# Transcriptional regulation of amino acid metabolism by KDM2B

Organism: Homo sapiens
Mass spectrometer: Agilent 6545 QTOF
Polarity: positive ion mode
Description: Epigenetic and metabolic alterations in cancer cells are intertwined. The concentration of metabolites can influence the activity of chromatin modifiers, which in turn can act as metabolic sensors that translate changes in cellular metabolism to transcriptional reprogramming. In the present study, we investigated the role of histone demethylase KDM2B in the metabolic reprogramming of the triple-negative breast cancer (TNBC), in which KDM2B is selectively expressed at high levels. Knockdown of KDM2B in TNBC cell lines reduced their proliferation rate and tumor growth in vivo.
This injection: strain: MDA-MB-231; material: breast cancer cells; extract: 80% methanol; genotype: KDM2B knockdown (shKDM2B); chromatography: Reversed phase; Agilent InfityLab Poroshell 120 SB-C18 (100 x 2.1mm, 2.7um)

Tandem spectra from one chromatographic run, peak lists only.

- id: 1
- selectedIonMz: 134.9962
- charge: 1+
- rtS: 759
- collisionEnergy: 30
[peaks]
'58.0067','83'
'64.0450','99'
'84.9602','999'
'90.0182','142'
'91.0551','188'
'95.0501','225'
'102.1353','120'
'105.0704','104'
'106.0735','133'
'107.0501','444'

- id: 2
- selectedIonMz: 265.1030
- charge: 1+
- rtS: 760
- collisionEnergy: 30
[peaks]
'57.0708','29'
'69.0706','31'
'72.0452','184'
'72.9189','28'
'100.0759','999'
'121.1009','29'
'133.1009','20'
'135.1174','25'
'177.1287','47'

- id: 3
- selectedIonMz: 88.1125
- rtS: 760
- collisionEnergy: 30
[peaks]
'56.0506','42'
'60.0817','23'
'68.0503','27'
'69.0706','26'
'70.0661','999'
'72.0451','28'
'72.9987','118'

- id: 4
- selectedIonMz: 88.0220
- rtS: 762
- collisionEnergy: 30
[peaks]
'56.0505','55'
'68.0503','20'
'69.0706','61'
'70.0661','999'
'71.0498','24'
'72.9987','106'

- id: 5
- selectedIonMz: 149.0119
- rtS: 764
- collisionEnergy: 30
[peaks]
'81.0706','153'
'84.9603','999'
'105.0337','165'
'121.0289','168'
'134.1587','141'
'142.9177','137'

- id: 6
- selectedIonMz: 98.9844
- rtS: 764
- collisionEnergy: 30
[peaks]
'53.0394','6'
'55.0551','10'
'56.0506','5'
'69.0341','7'
'70.0661','10'
'71.0498','12'
'81.0706','12'
'82.0296','7'
'83.0861','13'
'98.9844','999'

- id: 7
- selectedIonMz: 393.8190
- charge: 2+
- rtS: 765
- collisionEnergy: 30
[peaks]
'57.0708','149'
'58.0658','810'
'59.0501','53'
'71.6517','48'
'140.1437','999'
'141.1469','97'
'352.2451','101'
'464.3694','67'
'491.3857','176'
'603.5004','117'

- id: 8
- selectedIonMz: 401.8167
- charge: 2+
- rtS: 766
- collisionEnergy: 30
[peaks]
'57.0708','136'
'58.0659','797'
'140.1437','999'
'141.1466','69'
'368.2382','135'
'479.3776','52'
'480.3655','86'
'507.3765','169'
'591.5152','59'
'619.5087','163'

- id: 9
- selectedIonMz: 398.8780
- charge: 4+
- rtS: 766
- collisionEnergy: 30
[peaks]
'140.1430','999'
'141.1478','88'
'601.5540','117'
'602.0569','131'
'658.1194','86'
'950.8342','103'
'1062.9500','134'
'1063.9698','91'
'1175.0695','97'
'1176.0946','75'

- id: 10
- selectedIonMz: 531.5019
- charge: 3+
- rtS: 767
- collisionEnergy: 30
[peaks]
'140.1428','999'
'615.0569','84'
'671.1217','79'
'671.6332','100'
'727.1907','85'
'1089.9779','114'
'1202.0875','204'
'1203.1066','119'
'1314.2455','149'
'1315.2257','108'

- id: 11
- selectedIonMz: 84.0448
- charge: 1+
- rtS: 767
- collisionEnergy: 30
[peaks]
'55.0551','141'
'56.0506','215'
'71.9530','6'
'77.9904','5'
'84.0453','999'

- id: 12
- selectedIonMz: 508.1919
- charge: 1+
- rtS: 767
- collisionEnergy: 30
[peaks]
'58.0660','113'
'59.0502','394'
'136.0397','64'
'140.1439','81'
'163.0139','73'
'181.0241','84'
'194.0815','825'
'195.0831','48'
'239.0648','999'
'240.0706','52'

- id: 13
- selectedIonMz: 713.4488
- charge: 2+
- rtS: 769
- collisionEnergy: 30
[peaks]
'113.0601','45'
'116.1077','234'
'129.1023','27'
'140.1439','33'
'158.1170','999'
'159.1212','38'
'193.1210','24'
'232.7760','25'
'398.2531','66'
'446.2756','30'

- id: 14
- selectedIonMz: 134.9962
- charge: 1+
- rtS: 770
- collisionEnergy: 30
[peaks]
'52.0250','77'
'70.9619','171'
'84.9604','999'
'91.0551','196'
'95.0501','117'
'107.0497','588'

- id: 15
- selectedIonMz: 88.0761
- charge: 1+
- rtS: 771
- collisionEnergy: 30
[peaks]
'56.0506','17'
'60.0817','11'
'68.0503','7'
'69.0707','19'
'70.0661','305'
'72.9987','33'
'88.0761','999'

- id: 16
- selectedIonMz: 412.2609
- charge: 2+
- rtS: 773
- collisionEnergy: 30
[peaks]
'58.0659','30'
'83.0502','999'
'84.0811','60'
'102.0550','77'
'115.0760','66'
'127.0758','36'
'142.1235','49'
'144.1012','392'
'239.1280','25'
'398.2517','32'

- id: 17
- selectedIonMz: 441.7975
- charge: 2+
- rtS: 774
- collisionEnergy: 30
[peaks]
'72.0814','41'
'83.0501','999'
'84.0534','36'
'98.0973','74'
'113.0601','34'
'115.0761','84'
'116.1075','173'
'127.0755','52'
'158.1168','796'
'159.1209','62'

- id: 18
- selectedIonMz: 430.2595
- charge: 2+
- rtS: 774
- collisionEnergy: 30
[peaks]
'83.0501','999'
'115.0761','61'
'116.0708','46'
'140.1436','46'
'158.1187','72'
'597.3764','215'
'598.3749','64'
'701.4122','560'
'702.4174','245'
'703.4262','46'

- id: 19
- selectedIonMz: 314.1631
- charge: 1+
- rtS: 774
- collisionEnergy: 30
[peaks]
'57.0708','31'
'69.0706','28'
'70.0600','105'
'91.0551','61'
'109.1013','31'
'149.0230','45'
'282.1354','346'
'300.1472','999'
'301.1510','52'
'314.1609','129'

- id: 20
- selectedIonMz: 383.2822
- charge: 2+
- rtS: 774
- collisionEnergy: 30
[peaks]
'57.0708','438'
'58.0659','327'
'123.1180','270'
'140.1437','614'
'233.6611','141'
'266.6830','833'
'267.1878','211'
'322.7478','999'
'323.2495','449'
'466.3116','127'

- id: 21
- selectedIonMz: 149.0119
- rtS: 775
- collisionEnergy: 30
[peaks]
'50.0589','180'
'84.9604','999'
'121.0289','263'

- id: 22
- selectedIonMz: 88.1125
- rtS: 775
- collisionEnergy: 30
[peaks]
'56.0506','35'
'60.0817','55'
'68.0503','21'
'69.0706','58'
'70.0661','999'
'72.0451','34'
'72.9987','122'

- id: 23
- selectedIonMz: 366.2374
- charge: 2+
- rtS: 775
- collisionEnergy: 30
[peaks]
'83.0501','999'
'84.0532','42'
'98.0974','64'
'113.0600','45'
'115.0761','60'
'116.1075','126'
'127.0755','50'
'142.1221','70'
'158.1170','690'
'159.1213','55'

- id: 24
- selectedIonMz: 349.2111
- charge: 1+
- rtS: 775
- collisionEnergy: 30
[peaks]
'57.0708','593'
'133.0641','174'
'189.1264','999'
'221.1168','439'
'232.1340','343'
'233.1162','985'
'245.1889','658'
'271.1703','522'
'331.2038','243'
'349.2112','928'

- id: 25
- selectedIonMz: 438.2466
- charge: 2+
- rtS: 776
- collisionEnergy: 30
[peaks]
'71.6690','70'
'72.0816','66'
'83.0501','989'
'98.0975','106'
'113.0601','84'
'116.1075','316'
'140.1439','212'
'158.1170','999'
'322.1331','68'
'717.3964','187'

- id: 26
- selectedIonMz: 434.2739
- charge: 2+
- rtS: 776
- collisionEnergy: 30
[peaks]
'71.0861','450'
'83.0501','999'
'85.1015','316'
'89.0602','241'
'98.0975','83'
'113.0601','77'
'115.0763','85'
'116.1074','202'
'149.0227','316'
'158.1167','925'

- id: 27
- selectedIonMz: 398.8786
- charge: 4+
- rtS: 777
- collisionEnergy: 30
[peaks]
'140.1428','999'
'545.4891','79'
'601.5530','153'
'602.0500','128'
'657.6251','76'
'658.1179','99'
'950.8344','121'
'1062.9541','155'
'1063.9761','124'
'1175.0753','98'

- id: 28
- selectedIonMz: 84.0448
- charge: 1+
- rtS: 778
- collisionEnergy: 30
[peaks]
'55.0551','171'
'55.9080','5'
'56.0502','201'
'56.9655','6'
'84.0453','999'

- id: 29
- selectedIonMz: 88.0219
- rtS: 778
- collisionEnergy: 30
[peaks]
'56.0502','36'
'60.0817','54'
'69.0705','99'
'70.0662','999'
'72.9987','143'

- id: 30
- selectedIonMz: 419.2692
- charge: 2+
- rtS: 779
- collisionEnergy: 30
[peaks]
'72.0816','52'
'83.0502','999'
'84.0534','44'
'98.0966','80'
'113.0599','49'
'115.0752','54'
'116.1076','142'
'127.0757','50'
'158.1171','737'
'159.1215','57'

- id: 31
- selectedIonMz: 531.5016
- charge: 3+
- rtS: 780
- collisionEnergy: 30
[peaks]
'140.1431','999'
'141.1469','72'
'671.1241','136'
'671.6167','71'
'1089.9839','96'
'1090.9744','69'
'1202.0935','185'
'1203.1053','132'
'1314.2371','103'
'1315.2318','106'

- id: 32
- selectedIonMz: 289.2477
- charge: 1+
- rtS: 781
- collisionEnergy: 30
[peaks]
'57.0708','40'
'69.9079','84'
'107.0501','45'
'119.0865','182'
'120.0898','43'
'135.0802','63'
'169.0868','56'
'180.1747','44'
'226.1795','999'
'227.1829','49'

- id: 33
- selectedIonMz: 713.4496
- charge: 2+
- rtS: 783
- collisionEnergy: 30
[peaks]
'113.0601','67'
'115.0751','21'
'116.1076','249'
'127.0757','27'
'142.1221','30'
'158.1171','999'
'159.1212','61'
'398.2531','27'
'446.2757','41'

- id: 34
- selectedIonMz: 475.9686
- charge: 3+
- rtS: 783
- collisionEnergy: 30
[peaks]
'113.0601','105'
'115.0751','44'
'116.1075','266'
'133.0863','98'
'140.1439','78'
'142.1237','41'
'158.1169','999'
'159.1209','101'
'194.0817','63'
'206.0817','80'

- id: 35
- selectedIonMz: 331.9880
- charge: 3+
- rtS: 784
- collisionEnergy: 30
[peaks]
'88.0761','392'
'98.9843','554'
'140.1438','999'
'169.0868','113'
'242.1157','117'
'315.1581','152'
'371.8505','137'
'427.9149','123'
'603.5601','137'
'715.6710','199'

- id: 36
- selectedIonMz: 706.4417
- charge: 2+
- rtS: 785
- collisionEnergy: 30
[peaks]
'98.0973','126'
'113.0598','54'
'115.0763','34'
'116.1074','245'
'127.0757','31'
'158.1168','999'
'159.1210','74'
'398.2531','27'
'446.2775','63'
'603.3772','25'

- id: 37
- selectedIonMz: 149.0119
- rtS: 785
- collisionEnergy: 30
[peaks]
'84.9604','999'
'121.0289','318'

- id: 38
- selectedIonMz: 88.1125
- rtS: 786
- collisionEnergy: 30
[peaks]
'56.0502','33'
'60.0817','53'
'61.0115','22'
'68.0503','28'
'69.0706','32'
'70.0661','999'
'71.0691','22'
'72.9987','121'

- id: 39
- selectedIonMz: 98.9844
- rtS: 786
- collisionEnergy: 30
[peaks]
'55.0551','10'
'58.0659','6'
'70.0661','11'
'71.0498','12'
'72.0451','13'
'83.0861','17'
'98.9844','999'

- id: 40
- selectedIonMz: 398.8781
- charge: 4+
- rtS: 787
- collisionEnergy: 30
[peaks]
'140.1430','999'
'545.4904','86'
'601.5510','186'
'602.0535','112'
'657.6077','83'
'658.1187','97'
'950.8374','109'
'1062.9506','142'
'1063.9752','105'
'1175.0765','92'

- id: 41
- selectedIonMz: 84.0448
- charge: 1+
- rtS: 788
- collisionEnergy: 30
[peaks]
'53.0031','6'
'55.0552','135'
'56.0502','204'
'56.9655','6'
'62.9230','5'
'69.9256','24'
'71.9530','5'
'84.0453','999'

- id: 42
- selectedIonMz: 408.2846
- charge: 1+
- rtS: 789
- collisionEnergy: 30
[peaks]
'376.2619','999'
'377.2607','162'

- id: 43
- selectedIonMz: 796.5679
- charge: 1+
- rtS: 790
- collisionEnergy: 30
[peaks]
'376.2621','999'
'377.2612','138'
'421.3173','43'

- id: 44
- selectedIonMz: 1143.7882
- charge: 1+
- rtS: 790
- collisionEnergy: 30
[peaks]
'376.2622','999'
'377.2614','106'

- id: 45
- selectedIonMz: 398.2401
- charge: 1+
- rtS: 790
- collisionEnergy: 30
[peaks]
'58.0659','50'
'140.1437','31'
'380.2674','10'
'398.2454','999'

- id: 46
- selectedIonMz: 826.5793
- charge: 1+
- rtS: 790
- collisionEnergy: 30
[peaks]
'74.0968','48'
'376.2622','999'
'377.2615','152'

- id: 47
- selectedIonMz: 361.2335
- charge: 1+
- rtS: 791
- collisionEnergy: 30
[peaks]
'58.0663','694'
'71.0095','999'
'76.9313','330'
'136.0623','825'
'137.8699','331'
'193.1236','355'
'241.2924','328'
'253.8796','357'

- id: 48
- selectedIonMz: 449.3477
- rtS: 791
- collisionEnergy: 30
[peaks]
'74.0976','999'
'75.1003','24'
'376.2613','59'

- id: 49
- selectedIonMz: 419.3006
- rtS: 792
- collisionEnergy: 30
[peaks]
'57.0706','41'
'71.0862','78'
'85.1016','42'
'149.0228','61'
'376.2620','999'
'377.2608','147'

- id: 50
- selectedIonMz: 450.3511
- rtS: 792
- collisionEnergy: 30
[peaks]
'74.0970','603'
'75.1003','50'
'227.1268','33'
'376.2618','999'
'377.2610','21'

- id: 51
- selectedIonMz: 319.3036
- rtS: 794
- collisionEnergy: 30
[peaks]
'120.0711','91'
'140.1426','999'
'141.1469','142'
'160.0428','302'
'160.2312','93'
'204.7331','96'
'246.0909','122'
'270.0102','104'

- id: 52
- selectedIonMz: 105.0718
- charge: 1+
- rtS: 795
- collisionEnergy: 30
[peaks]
'53.0397','68'
'58.0659','62'
'60.0818','315'
'73.0466','423'
'91.0566','999'
'105.0701','350'

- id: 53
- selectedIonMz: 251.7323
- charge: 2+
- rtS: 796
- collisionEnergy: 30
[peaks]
'57.0708','191'
'95.0862','95'
'98.9843','458'
'159.1270','87'
'195.6707','999'
'196.1724','183'
'215.1801','104'
'219.0485','204'
'251.7328','126'
'390.3372','213'

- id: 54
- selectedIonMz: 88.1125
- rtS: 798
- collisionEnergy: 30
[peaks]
'56.0506','44'
'60.0817','47'
'68.0503','36'
'69.0706','43'
'70.0661','999'
'72.0451','35'
'72.9987','148'

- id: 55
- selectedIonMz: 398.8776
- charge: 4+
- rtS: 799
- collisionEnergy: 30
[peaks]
'140.1429','999'
'141.1479','100'
'545.4917','84'
'601.5521','180'
'602.0561','115'
'657.6069','107'
'950.8394','101'
'1062.9532','144'
'1063.9775','124'
'1175.0674','113'

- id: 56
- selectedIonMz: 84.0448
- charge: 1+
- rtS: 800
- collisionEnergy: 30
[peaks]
'53.0394','10'
'55.0552','116'
'56.0502','209'
'56.9659','9'
'71.9524','11'
'84.0453','999'

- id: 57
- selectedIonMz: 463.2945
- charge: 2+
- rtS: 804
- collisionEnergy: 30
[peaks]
'71.0862','54'
'83.0501','999'
'89.0603','485'
'115.0763','49'
'116.1077','47'
'127.0753','111'
'140.1439','77'
'142.1222','172'
'158.1189','57'
'246.1711','188'

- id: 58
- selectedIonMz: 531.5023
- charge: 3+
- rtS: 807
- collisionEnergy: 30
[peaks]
'140.1428','999'
'141.1469','66'
'671.1217','69'
'671.6166','63'
'727.6932','67'
'1089.9851','111'
'1202.0814','166'
'1203.1113','93'
'1314.2402','132'
'1315.2216','116'

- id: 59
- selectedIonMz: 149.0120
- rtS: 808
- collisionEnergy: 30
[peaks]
'84.9602','999'
'121.0289','225'
'143.1676','199'

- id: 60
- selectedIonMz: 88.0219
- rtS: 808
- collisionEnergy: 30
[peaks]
'56.0506','47'
'60.0817','45'
'68.0503','33'
'69.0706','69'
'70.0662','999'
'72.9987','131'

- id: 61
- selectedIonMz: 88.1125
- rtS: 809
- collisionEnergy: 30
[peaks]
'56.0503','62'
'60.0817','52'
'61.0115','24'
'69.0706','36'
'70.0661','999'
'71.0691','32'
'72.0451','25'
'72.9986','116'

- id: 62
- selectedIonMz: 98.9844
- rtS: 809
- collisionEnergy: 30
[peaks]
'55.0551','11'
'58.0659','8'
'71.0498','10'
'81.9768','6'
'83.0861','15'
'98.9844','999'

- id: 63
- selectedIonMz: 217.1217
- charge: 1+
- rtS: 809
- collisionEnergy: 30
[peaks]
'95.0495','71'
'125.0966','59'
'130.0324','65'
'135.0804','115'
'155.0712','45'
'161.0965','76'
'173.0809','54'
'189.0920','132'
'199.1116','56'
'217.1211','999'

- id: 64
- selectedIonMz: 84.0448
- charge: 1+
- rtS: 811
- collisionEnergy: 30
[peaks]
'55.0551','143'
'56.0502','204'
'56.9659','10'
'70.0067','24'
'71.9530','7'
'84.0453','999'

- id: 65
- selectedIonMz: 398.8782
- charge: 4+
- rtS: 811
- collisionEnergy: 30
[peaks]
'140.1430','999'
'141.1473','96'
'601.5496','135'
'602.0591','124'
'657.6112','86'
'658.1205','112'
'950.8339','107'
'1062.9546','193'
'1063.9738','115'
'1175.0724','99'

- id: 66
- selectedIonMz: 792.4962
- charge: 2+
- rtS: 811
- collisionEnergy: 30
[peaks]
'113.0605','54'
'116.1067','196'
'127.0758','46'
'158.1171','999'
'159.1215','72'
'380.2427','33'
'398.2572','79'
'416.2654','24'
'446.2737','37'

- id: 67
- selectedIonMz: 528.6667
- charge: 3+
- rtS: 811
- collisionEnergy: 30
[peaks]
'113.0595','69'
'116.1071','205'
'127.0750','51'
'158.1177','999'
'159.1220','69'
'380.2462','34'
'398.2527','72'
'416.2607','60'
'446.2755','35'
'665.4198','34'

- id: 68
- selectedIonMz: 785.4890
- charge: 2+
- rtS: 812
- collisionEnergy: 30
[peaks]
'113.0603','51'
'116.1079','186'
'127.0758','42'
'158.1171','999'
'159.1214','66'
'380.2431','38'
'398.2566','87'
'416.2659','34'
'446.2717','48'
'591.3785','42'

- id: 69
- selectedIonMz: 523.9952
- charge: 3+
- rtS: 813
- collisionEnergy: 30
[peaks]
'113.0601','67'
'116.1069','156'
'127.0743','35'
'140.1439','38'
'158.1174','999'
'159.1212','86'
'398.2531','49'
'416.2618','79'
'573.3796','38'
'591.3855','70'

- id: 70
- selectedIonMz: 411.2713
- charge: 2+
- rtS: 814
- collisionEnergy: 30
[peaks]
'72.0816','47'
'83.0501','999'
'84.0533','43'
'98.0974','77'
'113.0599','43'
'115.0761','48'
'116.1076','158'
'127.0757','40'
'158.1171','614'
'159.1212','47'

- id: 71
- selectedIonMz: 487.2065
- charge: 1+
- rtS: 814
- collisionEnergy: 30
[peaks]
'58.0660','23'
'59.0502','152'
'134.0968','57'
'148.0392','205'
'164.0332','25'
'206.0817','999'
'207.0843','53'

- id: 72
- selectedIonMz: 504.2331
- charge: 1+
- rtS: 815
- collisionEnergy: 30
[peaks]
'57.0345','21'
'58.0659','25'
'59.0501','88'
'134.0969','25'
'140.1439','28'
'148.0390','103'
'206.0814','999'
'207.0839','69'
'371.2595','20'

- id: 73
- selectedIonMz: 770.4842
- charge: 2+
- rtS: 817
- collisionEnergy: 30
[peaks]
'113.0597','41'
'116.1075','229'
'127.0751','47'
'158.1170','999'
'159.1212','66'
'398.2531','33'
'446.2744','41'

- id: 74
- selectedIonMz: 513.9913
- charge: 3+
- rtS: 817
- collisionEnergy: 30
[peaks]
'113.0601','43'
'116.1078','184'
'140.1439','50'
'158.1171','999'
'159.1212','61'
'379.6913','26'
'398.2531','33'
'446.2755','32'
'591.3855','47'
'1067.1405','30'

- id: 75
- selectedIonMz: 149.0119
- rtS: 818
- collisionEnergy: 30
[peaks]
'70.2920','630'
'75.6553','188'
'84.9605','999'
'89.8161','197'
'121.0289','330'

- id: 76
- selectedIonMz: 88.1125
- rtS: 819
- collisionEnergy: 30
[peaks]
'56.0506','39'
'60.0817','44'
'69.0706','26'
'70.0661','999'
'71.0839','32'
'72.0451','36'
'72.9986','147'

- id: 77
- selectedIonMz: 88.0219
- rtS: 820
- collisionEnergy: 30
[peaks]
'56.0503','54'
'60.0817','37'
'68.0503','20'
'69.0705','62'
'70.0661','999'
'72.9986','149'

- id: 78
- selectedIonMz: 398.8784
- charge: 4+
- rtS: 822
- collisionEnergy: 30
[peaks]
'140.1428','999'
'141.1476','101'
'601.5527','164'
'602.0532','126'
'658.1178','105'
'950.8318','82'
'1062.9490','170'
'1063.9812','125'
'1175.0828','96'
'1176.1075','70'

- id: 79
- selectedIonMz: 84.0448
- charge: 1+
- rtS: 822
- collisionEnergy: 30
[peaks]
'53.0031','5'
'55.0551','143'
'56.0502','209'
'56.9659','8'
'61.0817','5'
'71.9530','6'
'84.0453','999'

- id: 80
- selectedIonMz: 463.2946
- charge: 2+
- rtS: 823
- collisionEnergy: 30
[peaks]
'83.0502','999'
'84.0534','49'
'89.0603','547'
'99.0805','32'
'115.0763','52'
'116.1077','74'
'127.0755','86'
'142.1220','181'
'158.1168','83'
'246.1712','185'

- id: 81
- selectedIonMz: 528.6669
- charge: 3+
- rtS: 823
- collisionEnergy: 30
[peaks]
'113.0603','59'
'116.1079','224'
'127.0758','36'
'142.1223','26'
'158.1171','999'
'159.1215','82'
'398.2571','24'
'446.2713','47'
'665.4292','28'

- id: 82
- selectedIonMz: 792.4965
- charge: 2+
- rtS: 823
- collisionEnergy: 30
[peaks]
'113.0603','49'
'116.1079','215'
'127.0759','43'
'142.1225','21'
'158.1170','999'
'159.1214','73'
'398.2569','38'
'446.2709','45'

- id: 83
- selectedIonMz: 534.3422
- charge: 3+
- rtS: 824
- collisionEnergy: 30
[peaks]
'110.8126','36'
'113.0601','51'
'116.1071','262'
'123.0802','69'
'139.2575','36'
'140.1439','51'
'158.1174','999'
'159.1212','61'
'424.2859','39'
'1229.9928','51'

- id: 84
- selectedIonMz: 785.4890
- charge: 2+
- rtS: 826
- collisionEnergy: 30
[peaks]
'113.0603','54'
'116.1067','210'
'127.0759','42'
'142.1221','21'
'158.1171','999'
'159.1211','73'
'398.2576','34'
'446.2717','68'
'591.3922','25'
'603.3839','40'

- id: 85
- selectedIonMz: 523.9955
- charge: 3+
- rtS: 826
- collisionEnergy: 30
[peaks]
'113.0604','54'
'116.1067','193'
'127.0760','32'
'142.1221','25'
'158.1171','999'
'159.1216','75'
'398.2531','22'
'446.2720','53'
'591.3775','71'
'592.3961','21'

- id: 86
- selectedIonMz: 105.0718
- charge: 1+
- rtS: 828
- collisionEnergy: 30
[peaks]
'53.0394','79'
'58.0663','122'
'60.0817','346'
'66.9189','62'
'72.9378','66'
'73.0466','608'
'87.9188','62'
'90.0604','105'
'91.0566','999'
'105.0702','325'

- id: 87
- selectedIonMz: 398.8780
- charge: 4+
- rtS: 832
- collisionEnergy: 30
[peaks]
'140.1429','999'
'545.4880','108'
'601.5513','189'
'602.0567','114'
'657.6193','123'
'658.1136','131'
'950.8399','118'
'1062.9500','161'
'1063.9835','108'
'1175.0690','112'

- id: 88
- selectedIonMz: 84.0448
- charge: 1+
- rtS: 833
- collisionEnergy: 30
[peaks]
'53.0031','6'
'55.0552','137'
'56.0502','201'
'71.9530','9'
'79.9748','5'
'84.0453','999'

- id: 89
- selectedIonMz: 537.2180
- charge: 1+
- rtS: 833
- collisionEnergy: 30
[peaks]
'58.0659','93'
'59.0501','156'
'97.0653','43'
'140.1423','47'
'148.0392','77'
'163.0139','56'
'206.0815','925'
'207.0842','65'
'239.0647','999'
'240.0706','42'

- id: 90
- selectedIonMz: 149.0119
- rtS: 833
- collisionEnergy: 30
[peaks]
'84.9604','999'
'121.0286','603'

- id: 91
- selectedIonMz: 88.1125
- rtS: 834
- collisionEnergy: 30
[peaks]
'56.0502','44'
'60.0818','66'
'68.0503','29'
'69.0706','35'
'70.0661','999'
'72.0451','23'
'72.9987','133'

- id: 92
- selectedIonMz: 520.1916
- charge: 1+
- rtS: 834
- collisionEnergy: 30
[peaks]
'58.0659','50'
'59.0502','269'
'137.0354','49'
'148.0390','213'
'163.0139','78'
'181.0234','80'
'193.0727','52'
'206.0815','999'
'239.0649','969'
'240.0706','58'

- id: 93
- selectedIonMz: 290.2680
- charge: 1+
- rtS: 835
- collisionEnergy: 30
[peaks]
'56.0502','22'
'57.0707','19'
'58.0660','24'
'74.0608','47'
'118.0867','18'
'122.0813','79'
'169.0867','19'
'242.2479','231'
'272.2583','20'
'290.2679','999'

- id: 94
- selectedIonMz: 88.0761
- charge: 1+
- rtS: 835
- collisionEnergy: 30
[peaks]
'56.0502','7'
'60.0817','17'
'68.0503','7'
'69.0707','21'
'70.0662','265'
'72.0451','8'
'72.9987','34'
'88.0761','999'

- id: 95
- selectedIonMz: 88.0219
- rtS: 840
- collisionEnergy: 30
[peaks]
'55.0551','33'
'56.0503','54'
'60.0817','45'
'69.0706','70'
'70.0661','999'
'72.9987','131'

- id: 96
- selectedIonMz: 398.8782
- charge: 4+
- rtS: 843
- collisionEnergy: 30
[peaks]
'119.0856','182'
'140.1428','999'
'141.1474','84'
'601.5481','175'
'602.0607','93'
'657.6239','92'
'658.1226','81'
'1062.9513','155'
'1063.9727','121'
'1175.0680','86'

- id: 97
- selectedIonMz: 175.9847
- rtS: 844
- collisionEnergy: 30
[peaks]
'84.9604','71'
'88.0221','999'
'114.9570','271'
'115.9643','148'
'116.9716','124'
'117.9799','209'
'130.0325','815'
'131.0361','50'
'132.9672','99'
'161.9688','60'

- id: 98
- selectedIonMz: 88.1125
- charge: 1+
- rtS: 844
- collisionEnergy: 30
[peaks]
'56.0502','50'
'60.0817','70'
'69.0706','38'
'69.9090','65'
'70.0662','999'
'71.0691','22'
'72.0451','25'
'72.9988','134'

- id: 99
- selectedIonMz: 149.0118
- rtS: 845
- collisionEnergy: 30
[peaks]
'84.9602','999'
'102.8894','171'
'105.0337','771'
'121.0289','396'

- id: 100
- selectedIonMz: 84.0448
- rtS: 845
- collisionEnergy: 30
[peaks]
'55.0551','119'
'56.0502','217'
'71.9524','11'
'84.0453','999'
